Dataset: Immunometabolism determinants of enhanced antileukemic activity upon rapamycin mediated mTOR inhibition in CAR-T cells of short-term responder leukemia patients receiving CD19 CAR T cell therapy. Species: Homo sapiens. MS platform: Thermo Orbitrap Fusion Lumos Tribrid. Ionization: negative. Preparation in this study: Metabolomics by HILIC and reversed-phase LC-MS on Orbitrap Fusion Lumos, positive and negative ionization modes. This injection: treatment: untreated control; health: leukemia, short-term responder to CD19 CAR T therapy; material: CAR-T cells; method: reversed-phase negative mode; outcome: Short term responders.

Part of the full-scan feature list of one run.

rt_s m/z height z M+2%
3 408.789 4.1e6 1 9
3 700.650 1.7e6 1 32
3 321.872 1.4e6 1 7
3 421.797 9.0e5 1 12
3 630.721 7.9e5 1 33
3 406.794 7.6e5 1 -
4 336.859 3.0e7 1 9
4 190.928 2.3e7 1 1
4 146.939 1.4e7 1 1
4 482.789 1.1e7 1 20
4 554.719 7.6e6 1 20
4 308.864 6.2e6 1 3
4 334.864 3.9e6 - -
4 102.949 3.0e6 1 -
4 335.862 2.9e6 - -
4 480.794 2.1e6 - -
4 552.724 1.8e6 - -
4 481.793 1.6e6 - -
4 340.835 1.4e6 1 6
4 231.932 1.4e6 1 -
4 188.933 1.4e6 1 10
4 240.911 1.3e6 - -
4 386.841 1.3e6 1 13
4 553.722 1.1e6 - -
4 486.766 1.1e6 1 17
4 622.707 9.0e5 1 26
4 189.932 8.9e5 1 66
4 144.943 8.9e5 - -
4 672.655 8.2e5 1 28
4 262.858 7.9e5 - -
4 306.869 7.3e5 - -
4 340.854 7.2e5 1 18
4 486.786 7.0e5 1 21
5 476.776 1.3e6 1 18
5 123.946 1.2e6 - -
6 404.846 6.8e5 1 -
7 326.830 1.3e6 1 32
10 180.900 9.5e5 - -
12 453.787 1.2e6 1 -
15 307.856 3.4e6 - -
